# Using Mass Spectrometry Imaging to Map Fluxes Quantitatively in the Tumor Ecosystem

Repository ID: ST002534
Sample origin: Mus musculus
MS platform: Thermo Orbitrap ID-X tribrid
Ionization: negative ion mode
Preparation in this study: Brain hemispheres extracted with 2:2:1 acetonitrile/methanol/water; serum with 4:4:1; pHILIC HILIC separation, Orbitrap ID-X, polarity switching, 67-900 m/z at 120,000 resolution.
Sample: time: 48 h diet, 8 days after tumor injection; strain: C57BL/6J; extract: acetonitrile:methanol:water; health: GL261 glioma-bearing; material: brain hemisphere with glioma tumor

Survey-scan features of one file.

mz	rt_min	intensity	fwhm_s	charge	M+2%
100.934	1.52	9.0e3	8	-	-
116.007	1.52	4.5e3	13	-	-
134.895	1.52	4.4e3	26	-	-
95.025	1.52	3.1e3	32	-	-
199.170	1.52	2.9e3	26	-	-
75.962	1.55	1.3e4	51	-	-
116.927	1.55	1.2e4	6	-	-
77.970	1.55	8.3e3	49	-	-
101.061	1.55	5.7e3	23	-	-
98.025	1.55	5.2e3	26	-	-
93.009	1.55	3.1e3	8	-	-
146.908	1.55	3.0e3	10	-	-
140.986	1.55	2.3e3	13	-	-
96.977	1.59	1.7e4	56	-	-
130.944	1.59	1.1e4	6	-	-
118.927	1.59	6.4e3	8	-	-
846.587	1.59	6.1e3	36	1	-
774.548	1.59	5.2e3	17	1	26
178.051	1.59	3.3e3	26	-	-
138.020	1.59	2.7e3	30	-	-
275.935	1.59	2.3e3	21	-	-
742.541	1.59	1.9e3	13	1	-
749.535	1.59	1.9e3	38	-	-
192.911	1.59	1.8e3	38	-	-
115.921	1.59	1.6e3	13	-	-
763.558	1.59	1.6e3	25	-	-
794.555	1.62	1.6e4	32	-	-
790.541	1.62	1.5e4	36	1	-
766.541	1.62	1.2e4	36	-	-
198.954	1.62	9.4e3	19	-	-
870.588	1.62	7.7e3	34	1	-
848.605	1.62	7.3e3	36	1	16
276.932	1.62	7.3e3	19	-	-
272.883	1.62	6.3e3	38	-	-
843.562	1.62	4.7e3	36	-	-
763.514	1.62	4.4e3	10	-	-
93.000	1.62	3.6e3	15	-	-
87.004	1.62	3.3e3	28	-	-
747.517	1.62	3.0e3	15	-	-
162.982	1.62	2.9e3	10	-	-
836.540	1.62	2.4e3	23	-	-
796.563	1.62	2.0e3	25	-	-
127.004	1.62	2.0e3	13	-	-
789.578	1.62	1.9e3	23	1	-
568.268	1.62	1.9e3	19	-	-
185.082	1.62	1.9e3	25	-	-
768.550	1.62	1.4e3	11	-	-
99.925	1.65	1.1e4	13	-	-
112.984	1.65	1.0e4	10	1	-
166.052	1.65	6.3e3	17	-	-
663.567	1.65	2.9e3	15	-	-
100.986	1.65	2.4e3	26	-	-
96.009	1.65	1.9e3	32	-	-
149.047	1.65	1.8e3	32	-	-
160.044	1.65	1.7e3	10	-	-
80.917	1.65	1.7e3	21	-	-
628.327	1.65	1.5e3	19	-	-
794.558	1.68	1.1e4	23	-	-
582.341	1.68	8.6e3	17	1	-
117.927	1.68	5.7e3	13	-	-
599.319	1.68	5.2e3	13	1	-
116.934	1.68	3.1e3	11	-	-
97.931	1.68	3.1e3	17	-	-
138.987	1.68	2.3e3	11	-	-
110.025	1.68	1.7e3	13	-	-
114.934	1.71	1.8e4	15	-	-
584.357	1.71	9.2e3	17	1	-
524.279	1.71	8.9e3	17	1	-
118.927	1.71	8.8e3	15	-	-
91.029	1.71	8.1e3	17	-	-
557.329	1.71	7.7e3	8	-	-
835.537	1.71	6.7e3	10	-	-
123.902	1.71	6.0e3	13	-	-
100.926	1.71	5.9e3	19	-	-
288.779	1.71	4.8e3	13	-	-
750.547	1.71	3.9e3	15	-	-
481.313	1.71	3.6e3	11	-	-
885.554	1.71	3.4e3	8	-	-
604.327	1.71	3.1e3	17	1	-
125.900	1.71	2.7e3	19	-	-
171.066	1.71	2.5e3	25	-	-
197.958	1.71	2.3e3	17	-	-
580.327	1.71	2.1e3	11	-	-
79.957	1.71	1.8e3	27	-	-
90.010	1.71	1.6e3	21	-	-
307.167	1.71	1.5e3	30	-	-
85.004	1.71	1.4e3	11	-	-
746.517	1.75	4.1e3	8	-	-
96.970	1.75	2.5e3	26	-	-
148.040	1.75	1.9e3	17	-	-
157.014	1.75	1.4e3	19	-	-
83.024	1.78	1.6e4	6	-	-
190.054	1.78	1.0e4	6	-	-
133.992	1.78	9.2e3	8	-	-
114.936	1.78	6.8e3	17	-	-
766.543	1.78	6.7e3	6	-	-
790.543	1.78	6.6e3	7	-	-
225.161	1.78	4.2e3	11	-	-
68.996	1.78	2.9e3	21	-	-
93.009	1.78	2.9e3	17	-	-
